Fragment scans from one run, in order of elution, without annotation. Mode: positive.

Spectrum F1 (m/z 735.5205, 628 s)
strong (>30%): 735.5180

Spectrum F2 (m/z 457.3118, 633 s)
strong (>30%): 457.3062 457.3551
weak (<5%): 455.9950 456.0965 456.3679 456.4553

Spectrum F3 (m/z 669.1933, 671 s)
strong (>30%): 522.1277 523.1305
medium (5-30%): 521.1318 609.1785 610.1794 637.1664 669.1929
weak (<5%): 520.1286 594.1485

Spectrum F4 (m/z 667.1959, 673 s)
strong (>30%): 520.1284
medium (5-30%): 521.1321 592.1497 608.1776 635.1661 667.1934
weak (<5%): 607.1703

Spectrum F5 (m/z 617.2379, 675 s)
strong (>30%): 435.2458 499.2099 617.2366
medium (5-30%): 355.2805 500.2113 557.2154 558.2220

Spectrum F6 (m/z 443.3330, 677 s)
strong (>30%): 443.3323
medium (5-30%): 443.0332
weak (<5%): 442.3513 442.4372 443.1333 443.1878

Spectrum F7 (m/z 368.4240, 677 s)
strong (>30%): 368.1072 368.4229
weak (<5%): 367.1000 368.1916 368.2328 368.2886 368.3347

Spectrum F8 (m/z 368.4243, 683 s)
strong (>30%): 368.4227
medium (5-30%): 368.1054 368.2351
weak (<5%): 367.0972 368.0582 368.2877 368.3356

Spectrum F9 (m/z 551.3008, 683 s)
strong (>30%): 551.2958
weak (<5%): 463.2415 519.2734 522.2969 523.3025 524.3072

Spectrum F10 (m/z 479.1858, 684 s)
strong (>30%): 260.1053 261.1129 274.1209 451.1629 456.1677 474.1786
medium (5-30%): 95.0846 191.0353 219.0661 246.0892 273.1148 275.1284 286.9867 288.1363 297.0079 301.0034 315.1603 316.1675 339.0541 341.0687 353.0692 355.0841 376.2120 395.1157 399.3059 433.1529 438.1554 479.1847

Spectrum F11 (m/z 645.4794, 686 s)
strong (>30%): 359.3011 557.4257 645.4822
weak (<5%): 360.3009 405.3088 435.2405 515.4069 558.4259 603.4586

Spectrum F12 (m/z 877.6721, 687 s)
strong (>30%): 877.6674
weak (<5%): 877.8799

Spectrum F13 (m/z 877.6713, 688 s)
strong (>30%): 877.6674
medium (5-30%): 877.8087
weak (<5%): 877.8798

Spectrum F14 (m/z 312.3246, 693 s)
strong (>30%): 312.3246
weak (<5%): 88.0750

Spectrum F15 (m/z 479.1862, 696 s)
strong (>30%): 246.0899 260.1058 261.1133 274.1212 316.1678 451.1633 456.1686 474.1790
medium (5-30%): 191.0356 232.0751 247.0976 275.1287 282.9917 286.9869 287.1311 288.1366 301.0020 315.1603 327.0535 339.0541 341.0706 353.0696 355.0853 367.0870 395.1156 433.1534 438.1566 479.1884

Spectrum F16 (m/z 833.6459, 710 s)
strong (>30%): 833.6420
weak (<5%): 131.1125 151.9870 197.8225 270.9817 420.7701 471.2437 555.2160 556.2152 605.2254 606.2307

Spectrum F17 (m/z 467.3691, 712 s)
strong (>30%): 254.2462 285.2882 467.3693
medium (5-30%): 267.2777

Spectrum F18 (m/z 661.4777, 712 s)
strong (>30%): 479.2708 661.4730
medium (5-30%): 279.0587 399.3047

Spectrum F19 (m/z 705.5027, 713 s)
strong (>30%): 323.0842 443.3311 523.2967 705.4959
medium (5-30%): 444.3334 524.3011

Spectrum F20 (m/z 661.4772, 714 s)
strong (>30%): 399.3050 479.2705 661.4711
medium (5-30%): 279.0580

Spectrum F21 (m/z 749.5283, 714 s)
strong (>30%): 367.1105 385.1759 386.1794 387.1747 487.3576 567.3232 749.5249
medium (5-30%): 425.3191 549.3062

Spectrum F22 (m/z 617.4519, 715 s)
strong (>30%): 435.2458
medium (5-30%): 355.2800 617.4462

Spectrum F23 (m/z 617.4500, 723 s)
strong (>30%): 435.2450
medium (5-30%): 355.2791 617.4479

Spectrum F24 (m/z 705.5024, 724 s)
strong (>30%): 323.0844 443.3313 523.2968 705.4957
medium (5-30%): 444.3333 524.2997

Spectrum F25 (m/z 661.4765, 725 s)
strong (>30%): 479.2714 661.4731
medium (5-30%): 279.0587 399.3056

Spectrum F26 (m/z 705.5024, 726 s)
strong (>30%): 323.0850 443.3319 523.2976 705.4971
medium (5-30%): 524.3003
weak (<5%): 381.2936 505.2894

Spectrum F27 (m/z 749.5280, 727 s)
strong (>30%): 367.1106 385.1761 386.1792 387.1752 487.3576 567.3234 749.5230
medium (5-30%): 425.3200 488.3610 509.3124 549.3122
weak (<5%): 388.1769

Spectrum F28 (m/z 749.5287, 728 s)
strong (>30%): 367.1105 385.1762 386.1790 387.1761 487.3573 567.3235
medium (5-30%): 425.3189 488.3604 568.3215
weak (<5%): 323.0853 549.3094

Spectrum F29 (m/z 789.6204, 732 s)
strong (>30%): 789.6173
medium (5-30%): 385.1758 427.2229
weak (<5%): 75.8821 78.0078 124.9503 147.9368 152.0224 158.9556 185.0188 186.9911 284.8489 316.9816 325.2323 371.1570 386.1768 428.2245 441.2377 475.2450 563.4572 582.8331

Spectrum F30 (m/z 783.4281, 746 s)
strong (>30%): 555.2177 783.4244
medium (5-30%): 270.9845 273.1784 329.0253 556.2208

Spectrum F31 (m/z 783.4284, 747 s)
strong (>30%): 555.2177 783.4248
medium (5-30%): 270.9842 273.1785 556.2210
weak (<5%): 329.0256

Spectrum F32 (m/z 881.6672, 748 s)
strong (>30%): 881.6646
weak (<5%): 65.0656 103.1344 123.8361 215.1636 217.8053 246.1848 275.9630 278.0242 283.2616 323.0845 387.3948 405.9294 411.1360 422.8112 423.1369 453.1425 455.1613 499.1857 519.1158 557.3899 619.4299 620.4366 690.4851 810.0746 810.2201

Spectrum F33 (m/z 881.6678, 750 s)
strong (>30%): 881.6644
weak (<5%): 231.0769 238.9425 308.1515 356.1266 367.1136 402.0420 499.1879 545.7281 557.3943 602.4171 615.6588 619.4340 643.4617 713.2786 755.7301 845.8566

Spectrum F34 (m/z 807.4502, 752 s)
strong (>30%): 807.4440
weak (<5%): 187.8806 198.9636 207.2101 385.1778 388.3517 400.7237 529.2865 553.2001 561.2390 605.5319 667.5438 669.7574

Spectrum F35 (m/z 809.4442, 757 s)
strong (>30%): 555.2172 581.2327 809.4382
medium (5-30%): 270.9837 273.1778 299.1938 329.0255 556.2214 561.3985
weak (<5%): 582.2371

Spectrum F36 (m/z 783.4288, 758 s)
strong (>30%): 555.2176 783.4245
medium (5-30%): 270.9844 273.1785 556.2206
weak (<5%): 329.0260

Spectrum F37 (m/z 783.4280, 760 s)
strong (>30%): 555.2173 783.4242
medium (5-30%): 270.9843 273.1784 556.2211
weak (<5%): 329.0250

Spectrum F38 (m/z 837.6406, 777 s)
strong (>30%): 837.6379
medium (5-30%): 575.4103
weak (<5%): 69.9933 74.8996 74.9622 103.1335 103.9973 110.1330 156.1940 165.1948 180.9766 230.8585 323.0842 367.3401 370.1678 411.1359 455.1637 476.4267 508.5772 513.3726 576.4070 576.6556 581.2235 612.7288 645.2568 655.3674 826.2031

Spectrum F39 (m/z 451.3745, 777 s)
strong (>30%): 451.3682
medium (5-30%): 321.1304 393.2101
weak (<5%): 70.0635 83.1142 88.8879 91.0981 93.0357 94.9711 181.0737 241.2497 260.7176 273.1844 280.3328 386.0592 397.4567

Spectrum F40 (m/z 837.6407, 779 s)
strong (>30%): 837.6373
weak (<5%): 185.0205 222.9389 375.3772 444.5152 455.1631 575.4110 576.4092 655.3694

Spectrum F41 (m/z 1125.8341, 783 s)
strong (>30%): 1125.8289
weak (<5%): 80.0975 88.8873 102.9256 119.8819 121.1468 123.9957 206.1937 221.9156 255.0920 340.2322 401.1755 536.3335 644.5012 646.6312 705.6499 761.0690 826.5231 1055.0286 1110.4536

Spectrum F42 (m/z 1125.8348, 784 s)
strong (>30%): 1125.8291
weak (<5%): 107.8809 109.9299 187.0025 198.0437 208.1371 239.8293 257.0846 257.2694 673.5689 865.1931 939.9977 1057.8774 1112.2378

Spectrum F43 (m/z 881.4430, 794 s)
strong (>30%): 603.2164 605.2322
medium (5-30%): 270.9843 288.9942 321.1772 323.1942 329.0255 604.2096 606.2302 619.4260
weak (<5%): 575.4023

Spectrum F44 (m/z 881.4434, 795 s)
strong (>30%): 603.2172 605.2324 881.4421
medium (5-30%): 270.9842 288.9966 321.1783 323.1931 329.0250 606.2322 619.4299
weak (<5%): 369.9133 501.2742

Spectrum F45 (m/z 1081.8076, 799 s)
strong (>30%): 1081.8027
weak (<5%): 73.9287 78.0260 86.8718 116.9527 151.1044 159.9909 162.1725 181.7906 203.8359 213.1305 232.9341 241.1507 325.6722 426.8509 450.2458 572.0910 681.1275 702.9045 938.7230 1055.6095 1078.5721

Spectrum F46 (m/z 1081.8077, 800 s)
strong (>30%): 1081.8024
weak (<5%): 136.0266 142.1716 165.1107 254.0377 290.8086 442.0261 844.7289 958.8723 1037.9199

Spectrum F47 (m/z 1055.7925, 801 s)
strong (>30%): 1055.7870
weak (<5%): 60.0567 61.0105 66.0024 70.9887 122.9651 138.8373 152.0787 154.1687 197.8255 280.8243 375.0954 380.9083 445.8179 547.7170 564.5267 611.8635 652.7167 684.7657 978.0278

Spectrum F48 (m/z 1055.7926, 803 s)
strong (>30%): 1055.7881
weak (<5%): 55.9228 75.0831 118.8655 119.1466 122.0747 127.1628 152.0167 157.8710 269.2512 276.7340 298.7398 304.2853 405.0307 513.0395 553.6172 703.3697 847.1524 951.0953

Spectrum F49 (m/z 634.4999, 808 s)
strong (>30%): 348.2486 362.2643 634.5009
weak (<5%): 89.0272 171.1466 180.1173 274.8321 308.9134 309.2378 356.2670 371.7279 400.1842

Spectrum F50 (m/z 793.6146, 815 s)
strong (>30%): 793.6118
weak (<5%): 367.1112 411.1356 531.3855 532.3821 611.3430

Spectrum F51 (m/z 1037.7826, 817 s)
strong (>30%): 1037.7776
weak (<5%): 64.9951 68.0580 69.0078 86.0905 137.9758 152.0191 161.0608 163.8171 176.1158 219.0262 228.2772 429.9755 573.4989 667.7800 845.4806

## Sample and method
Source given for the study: environmental samples
MS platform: LTQ Orbitrap Elite
Material: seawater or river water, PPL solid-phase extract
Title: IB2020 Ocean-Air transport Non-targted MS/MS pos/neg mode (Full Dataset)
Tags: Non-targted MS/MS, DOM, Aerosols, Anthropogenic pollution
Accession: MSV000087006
